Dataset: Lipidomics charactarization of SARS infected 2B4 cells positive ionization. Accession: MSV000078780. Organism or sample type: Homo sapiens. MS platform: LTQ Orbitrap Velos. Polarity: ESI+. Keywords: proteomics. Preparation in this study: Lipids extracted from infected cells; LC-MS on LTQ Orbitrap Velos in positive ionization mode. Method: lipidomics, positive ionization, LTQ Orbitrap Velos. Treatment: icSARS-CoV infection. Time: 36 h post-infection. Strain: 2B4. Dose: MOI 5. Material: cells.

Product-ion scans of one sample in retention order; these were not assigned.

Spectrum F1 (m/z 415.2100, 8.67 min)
119.035   100
126.982   8
132.990   6
277.049   8
279.168   4
295.077   28
313.101   4
397.189   22
398.103   3

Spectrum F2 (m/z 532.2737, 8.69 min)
413.176   3
441.194   8
453.208   14
459.126   4
471.196   6
497.228   76
504.108   3
514.240   13
515.215   100

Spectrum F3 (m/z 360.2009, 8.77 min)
183.070   25
184.083   41
253.068   8
291.135   10
298.135   11
301.088   6
305.138   7
315.046   26
316.116   100
317.053   6
326.897   22
333.149   10
343.092   71
344.076   15

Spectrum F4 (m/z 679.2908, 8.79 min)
407.122   16
494.214   13
616.067   15
617.428   10
623.367   15
633.205   16
635.280   28
644.274   61
647.420   12
649.363   14
651.450   11
652.487   11
661.330   100
662.264   90

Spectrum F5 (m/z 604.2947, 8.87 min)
265.255   9
319.263   4
469.267   8
485.274   12
487.269   6
513.184   49
525.313   4
531.122   20
543.246   8
561.209   5
568.315   4
569.256   100
586.246   16
587.234   66

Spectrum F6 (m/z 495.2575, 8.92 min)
221.044   26
270.993   8
277.102   4
327.115   13
347.166   6
377.196   7
395.225   91
439.156   7
449.176   4
453.788   9
465.158   4
476.583   7
477.260   100
478.190   13

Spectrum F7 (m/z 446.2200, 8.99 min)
119.085   27
120.089   4
133.065   17
134.068   8
135.080   7
147.066   4
149.045   5
149.060   14
150.063   5
173.096   4
184.990   5
229.086   9
235.096   100
360.027   8

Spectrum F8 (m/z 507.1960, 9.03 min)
427.135   60
444.963   4
447.126   4
451.111   4
461.239   5
471.180   5
472.148   10
477.279   3
489.112   25
490.138   100
490.775   4
498.195   4

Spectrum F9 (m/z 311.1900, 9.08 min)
147.042   5
209.102   3
237.126   4
255.070   13
265.155   12
275.110   5
279.231   8
281.247   4
283.253   4
293.145   100
294.108   7

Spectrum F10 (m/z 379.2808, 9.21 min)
233.103   6
265.143   100
265.774   6
303.220   15
309.167   57
333.221   15
349.232   8
361.184   20
362.138   5

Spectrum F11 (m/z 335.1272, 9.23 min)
213.005   4
233.047   3
241.050   100
265.128   12
317.148   20

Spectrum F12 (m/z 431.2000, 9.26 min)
119.033   100
133.002   9
135.026   86
267.077   14
280.085   11
281.116   39
295.061   18
311.088   20
319.015   10
320.089   8
320.895   9
343.132   10
412.151   8
413.165   38

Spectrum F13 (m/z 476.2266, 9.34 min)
119.032   18
135.023   9
265.063   4
267.142   4
281.062   4
324.122   4
338.998   5
382.093   16
399.151   10
420.207   14
430.215   4
441.212   8
458.294   16
459.189   100

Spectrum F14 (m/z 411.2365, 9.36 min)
132.996   65
196.111   17
210.156   34
211.040   19
237.093   31
243.073   46
265.073   20
277.142   23
293.137   47
305.073   20
317.091   100
355.146   51
393.186   86
394.281   29

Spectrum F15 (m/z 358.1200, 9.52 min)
111.044   4
120.057   38
129.054   8
148.052   100
149.059   7
166.062   6
191.106   3
194.045   16
269.127   25
288.008   4
294.110   7
312.120   11

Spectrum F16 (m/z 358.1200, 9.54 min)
110.998   3
128.995   4
133.023   5
146.982   4
148.996   9
193.992   5
247.017   5
277.061   14
294.084   12
295.082   58
312.090   51
339.315   5
340.081   100
341.115   10

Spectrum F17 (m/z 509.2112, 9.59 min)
119.085   22
133.064   15
169.046   8
179.107   6
181.046   7
184.072   7
210.185   12
272.087   10
409.146   30
424.169   100
431.190   6
453.172   73
481.195   9
509.214   71

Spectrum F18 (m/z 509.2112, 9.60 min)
424.175   22
429.284   4
435.373   4
453.158   56
463.204   10
465.224   8
473.301   5
474.196   17
478.964   4
481.275   10
491.161   75
492.190   100
499.996   4
509.210   13

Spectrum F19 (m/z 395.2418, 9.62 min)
83.072   5
85.028   4
101.040   4
175.065   4
201.045   16
203.066   6
221.048   100
239.087   4
277.141   40
295.153   7
339.167   38
347.202   10
377.182   15

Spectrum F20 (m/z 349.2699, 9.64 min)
197.045   5
235.159   5
279.158   100
303.183   10
305.183   11
317.093   4
331.164   17

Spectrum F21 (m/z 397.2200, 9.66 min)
119.001   22
132.969   15
185.072   16
195.024   14
223.073   13
265.140   18
279.070   12
327.099   32
341.111   21
355.133   21
361.192   13
369.206   12
379.156   100
380.147   11

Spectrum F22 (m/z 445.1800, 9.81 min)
119.036   12
132.979   12
148.999   24
279.071   79
281.089   15
295.109   40
339.164   18
357.195   20
401.201   9
409.176   9
426.253   8
427.188   100
428.158   20
429.086   55

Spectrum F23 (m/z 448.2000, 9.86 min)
309.123   7
334.118   19
372.206   10
392.118   11
402.167   6
413.249   13
417.266   5
420.182   8
429.277   7
430.200   64
431.176   100
432.070   9
439.089   7
439.969   4

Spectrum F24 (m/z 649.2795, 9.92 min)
420.004   15
512.155   44
514.204   32
530.162   74
532.182   22
558.193   100
576.160   93
588.287   18
589.419   7
603.344   9
613.341   7
614.272   54
631.300   57
632.275   77

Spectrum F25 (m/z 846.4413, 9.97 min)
362.297   5
415.243   100
432.194   61
437.195   5
503.292   5
586.497   8
661.779   13
709.382   10
759.345   5
774.528   6
792.559   7
802.722   5
811.581   17
828.512   21

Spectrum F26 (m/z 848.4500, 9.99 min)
416.268   62
649.659   76
663.542   64
715.259   29
747.354   62
767.331   24
785.395   30
793.533   19
795.448   20
799.413   19
813.344   83
830.610   100
831.359   47
832.554   17

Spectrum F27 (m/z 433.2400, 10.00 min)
119.101   10
135.073   24
136.063   19
281.192   6
297.222   6
298.141   13
299.167   18
320.982   13
322.955   9
377.213   8
387.251   7
397.236   7
415.201   53
416.214   100

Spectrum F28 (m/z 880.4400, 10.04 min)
316.155   4
450.214   22
665.267   100
665.872   10
695.551   7
774.310   6
820.770   5
827.424   7
834.184   3
835.668   3
837.333   3
845.543   19
862.654   14
863.404   13

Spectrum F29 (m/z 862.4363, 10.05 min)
547.126   9
620.586   13
651.596   56
663.703   11
677.640   49
695.325   9
740.309   12
775.594   11
809.422   15
818.428   14
826.350   31
827.400   85
844.545   100
845.520   85

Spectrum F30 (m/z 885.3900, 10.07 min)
282.934   8
453.165   68
454.147   100
455.154   76
603.566   8
625.586   36
867.275   12
868.401   7

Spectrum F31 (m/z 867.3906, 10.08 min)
283.073   3
437.155   100
453.273   71
585.645   9
682.600   5
789.528   4
807.443   6
821.405   4
824.315   4
831.411   4
832.451   9
849.407   27
850.476   10

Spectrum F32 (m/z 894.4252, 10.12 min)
464.086   18
634.545   17
709.507   12
759.181   11
760.285   33
789.424   9
794.565   17
848.240   15
850.491   11
858.421   14
859.501   92
876.458   100
877.492   88
894.424   79

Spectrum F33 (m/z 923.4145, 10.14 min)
299.001   20
477.311   14
493.335   16
663.556   47
773.381   45
775.357   16
863.483   19
877.388   27
879.422   26
887.372   21
888.589   34
905.276   100
906.330   26
913.786   40

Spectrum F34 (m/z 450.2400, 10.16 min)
299.126   4
316.125   3
383.228   21
393.134   3
394.131   8
415.212   7
431.487   5
432.340   21
433.218   100

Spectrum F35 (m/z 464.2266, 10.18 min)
247.086   10
251.127   11
259.114   11
297.122   21
353.095   97
401.240   9
403.969   9
408.262   22
418.208   12
420.260   15
429.247   35
446.187   69
447.205   100
455.460   9

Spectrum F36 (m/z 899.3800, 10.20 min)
453.203   57
469.253   26
487.244   21
601.334   32
639.585   31
839.584   22
843.491   20
853.315   18
855.397   36
863.282   29
864.581   34
869.467   19
881.369   100
882.437   67

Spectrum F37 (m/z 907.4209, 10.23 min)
282.888   17
495.199   8
585.315   6
625.504   6
647.486   100
649.536   10
665.517   5
757.303   25
773.278   21
863.485   4
871.381   4
872.435   4
889.447   18
890.385   4

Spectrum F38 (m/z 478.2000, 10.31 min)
119.035   66
120.028   35
121.037   9
251.091   16
252.129   12
253.120   14
280.084   9
281.095   11
328.210   11
358.056   13
415.200   30
432.199   100
460.199   53
461.218   43

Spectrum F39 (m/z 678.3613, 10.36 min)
133.086   32
147.080   7
163.835   5
184.073   100
225.029   6
228.939   6
247.205   11
266.944   5
291.232   20
296.994   6
307.846   5
555.097   6
556.892   7
588.942   6

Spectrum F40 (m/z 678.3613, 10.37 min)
183.985   6
493.248   21
643.378   5
660.340   11
661.393   100

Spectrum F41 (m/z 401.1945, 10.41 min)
119.058   100
133.022   9
151.020   8
215.064   8
233.074   9
235.052   6
265.084   11
301.108   5
331.207   4
347.173   6
355.189   3
365.212   22
383.213   33
384.182   4

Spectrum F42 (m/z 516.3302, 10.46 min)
138.114   5
322.256   4
375.304   9
415.136   12
453.248   5
460.306   7
470.361   8
472.285   3
481.268   18
486.306   9
498.256   29
499.241   100

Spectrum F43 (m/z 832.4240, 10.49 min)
355.180   18
418.322   31
437.219   22
438.259   36
633.523   24
647.501   87
697.187   17
745.621   26
769.401   23
772.529   13
779.526   13
797.393   65
814.499   87
815.477   100

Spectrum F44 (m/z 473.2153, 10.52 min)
119.009   58
323.212   9
337.158   8
399.172   11
413.197   11
416.229   12
417.186   19
427.219   43
429.188   9
437.304   12
445.269   7
453.222   13
455.211   100
456.233   36

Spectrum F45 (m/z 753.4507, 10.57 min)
233.116   25
279.262   15
293.204   21
339.184   100
437.211   34
453.186   8
639.421   13
693.532   96
707.274   11
709.370   9
718.394   17
735.383   50
736.391   99
737.242   8

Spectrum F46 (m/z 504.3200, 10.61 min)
415.202   36
416.181   4
417.288   4
419.271   8
430.190   9
459.248   5
469.225   23
486.258   17
487.277   100

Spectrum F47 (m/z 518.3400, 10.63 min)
371.090   20
377.296   4
389.182   6
415.173   20
427.184   7
445.232   4
455.244   4
472.037   9
474.316   7
483.296   71
488.170   6
490.288   4
500.252   51
501.256   100

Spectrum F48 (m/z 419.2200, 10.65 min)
119.038   88
120.046   100
121.044   41
122.058   7
126.991   7
128.965   5
280.061   6
281.085   6
283.106   16
297.048   15
298.096   25
299.076   20
363.133   14
401.203   36

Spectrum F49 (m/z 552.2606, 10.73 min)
119.990   14
137.955   41
411.333   4
415.206   11
418.178   3
479.287   3
516.255   12
517.261   5
534.255   100
535.276   19
543.503   37

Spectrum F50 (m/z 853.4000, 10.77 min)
423.187   4
437.171   64
438.157   100
439.171   74
654.648   10
793.566   3
835.404   7
836.490   9
853.396   6

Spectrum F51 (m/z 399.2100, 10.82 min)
119.012   100
120.016   66
121.002   17
249.097   5
253.183   6
264.088   10
265.087   12
285.093   34
293.207   5
299.111   16
329.124   19
353.185   13
363.207   11
381.172   31

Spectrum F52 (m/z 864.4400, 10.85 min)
301.212   7
485.347   4
604.593   5
653.598   60
679.544   39
763.532   5
804.708   7
811.540   6
818.275   7
820.586   10
828.725   5
829.540   21
846.664   25
847.573   100

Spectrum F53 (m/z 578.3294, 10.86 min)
265.200   3
393.186   3
543.302   100
561.316   15

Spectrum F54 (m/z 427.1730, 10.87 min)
97.048   4
126.960   4
132.995   23
247.041   17
259.033   12
277.069   100
409.171   24

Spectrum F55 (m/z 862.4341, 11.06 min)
208.024   45
643.370   34
647.295   35
651.673   61
677.637   76
713.408   25
740.392   26
771.416   24
775.751   27
786.247   34
799.686   34
827.446   83
844.403   100
845.397   66

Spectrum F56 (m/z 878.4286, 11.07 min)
475.171   23
728.381   24
744.377   36
802.831   31
815.254   24
834.412   18
842.781   24
843.523   50
846.248   20
849.426   23
860.373   100
861.518   44
863.972   19
878.419   42

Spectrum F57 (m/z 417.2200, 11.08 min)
119.085   100
120.089   64
121.092   16

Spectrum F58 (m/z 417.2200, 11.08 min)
91.063   3
119.039   100
120.034   71
121.040   19
126.996   7
127.977   4
133.000   6
133.984   3
278.105   5
279.094   8
295.106   6
296.091   17
297.078   25
399.294   4

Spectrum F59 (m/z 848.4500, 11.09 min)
222.022   5
415.181   65
416.196   100
417.179   63
432.147   8
433.187   17
434.195   9
533.358   5
649.555   10
747.539   23
813.468   8
818.157   5
830.542   8
831.468   14

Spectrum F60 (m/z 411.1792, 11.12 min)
105.049   3
111.013   10
133.005   100
243.048   29
261.071   34
277.089   10
392.352   3
393.221   20
